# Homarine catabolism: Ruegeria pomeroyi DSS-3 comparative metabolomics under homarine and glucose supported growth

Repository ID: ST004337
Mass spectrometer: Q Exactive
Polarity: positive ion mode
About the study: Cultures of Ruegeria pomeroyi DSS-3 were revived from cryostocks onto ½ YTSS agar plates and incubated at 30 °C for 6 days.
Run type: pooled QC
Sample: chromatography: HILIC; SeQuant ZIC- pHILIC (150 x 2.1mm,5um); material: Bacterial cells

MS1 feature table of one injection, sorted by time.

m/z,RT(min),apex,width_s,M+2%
111.0920,12.64,1.6e5,4,-
85.0767,12.64,1.5e5,4,-
117.1025,12.64,1.5e5,5,-
117.0662,12.64,1.3e5,4,-
69.0455,12.64,1.3e5,4,-
102.0666,12.64,1.3e5,4,-
91.0508,12.64,1.3e5,4,-
140.0819,12.64,1.2e5,5,-
115.0869,12.64,1.2e5,4,-
112.0873,12.64,1.1e5,4,-
124.0871,12.64,9.5e4,5,-
113.0713,12.64,9.3e4,6,-
122.0715,12.64,9.2e4,5,-
99.0558,12.64,9.0e4,10,-
99.0922,12.64,9.0e4,4,-
100.0510,12.64,8.9e4,4,-
114.0665,12.64,8.5e4,4,-
76.0764,12.64,8.2e4,4,-
126.0665,12.64,8.0e4,5,-
110.0717,12.64,7.8e4,9,-
145.0973,12.64,7.6e4,4,-
127.0868,12.64,7.5e4,4,-
131.0817,12.64,7.3e4,5,-
129.1025,12.64,7.2e4,6,-
146.0925,12.64,7.1e4,4,-
128.0820,12.64,6.9e4,4,-
113.1077,12.64,6.6e4,4,-
100.0874,12.64,6.4e4,5,-
154.0975,12.64,6.3e4,3,-
176.1395,12.64,6.0e4,140,-
129.0660,12.64,5.9e4,5,-
113.0462,12.64,5.3e4,7,-
89.0351,12.64,5.2e4,4,-
136.0870,12.64,5.1e4,5,-
144.0769,12.64,4.8e4,4,-
109.0764,12.64,4.7e4,8,-
138.0663,12.64,4.6e4,8,-
156.0768,12.64,4.2e4,4,-
88.0511,12.64,4.0e4,47,-
272.1428,12.64,3.9e4,7,-
127.0617,12.64,3.3e4,8,-
143.0816,12.64,3.2e4,6,-
92.0712,12.64,3.1e4,33,-
119.0827,12.64,3.1e4,4,-
132.0769,12.64,3.0e4,9,-
130.0613,12.64,2.9e4,14,-
117.1138,12.64,2.9e4,80,-
137.0823,12.64,2.8e4,4,-
85.0403,12.64,2.7e4,3,-
115.0505,12.64,2.5e4,12,-
108.0560,12.64,2.3e4,5,-
153.0772,12.64,2.2e4,6,-
127.0504,12.64,2.2e4,13,-
151.0968,12.64,2.1e4,29,-
149.0823,12.64,2.1e4,9,-
139.0866,12.64,2.0e4,6,-
259.1476,12.64,1.6e4,29,-
170.1289,12.64,1.6e4,8,-
415.1013,12.66,1.8e4,13,-
167.1544,12.66,1.7e4,56,-
185.1282,12.66,1.6e4,41,-
399.1278,12.68,9.9e4,14,-
730.2990,12.68,2.7e4,11,-
726.3466,12.68,2.7e4,9,-
395.1180,12.68,1.8e4,10,-
462.1233,12.68,1.8e4,14,-
337.1533,12.69,1.9e4,12,-
393.1197,12.71,1.7e5,13,-
371.1870,12.71,8.1e4,13,-
461.1284,12.71,7.7e4,13,-
434.1375,12.71,4.0e4,11,-
477.1038,12.71,2.2e4,14,-
136.9710,12.71,2.0e4,144,-
433.1029,12.71,1.8e4,17,-
731.3028,12.73,9.4e4,11,-
588.2336,12.73,4.1e4,13,-
392.1163,12.73,3.0e4,12,-
375.1391,12.73,2.4e4,12,-
455.1229,12.73,2.0e4,12,-
483.1102,12.74,3.3e4,15,-
60.0673,12.74,2.7e4,9,-
374.1946,12.74,1.8e4,13,-
398.1242,12.74,1.6e4,11,-
291.1187,12.76,3.8e4,9,-
106.0867,12.78,8.5e4,82,-
141.1135,12.78,8.2e4,37,-
346.0412,12.80,2.1e4,14,-
60.0673,12.80,2.0e4,14,-
324.0593,12.81,4.1e4,14,-
255.0289,12.83,1.7e4,8,-
93.0408,12.84,2.5e4,150,-
139.0503,12.84,1.7e4,93,-
200.9748,12.86,3.9e4,9,-
194.9668,12.86,1.8e4,9,-
178.9928,12.88,1.5e5,11,-
240.9672,12.88,1.6e4,8,-
283.0189,12.91,2.4e4,16,-
450.0189,12.91,2.1e4,23,-
528.0814,12.93,2.5e4,12,-
276.1555,12.93,1.7e4,12,-
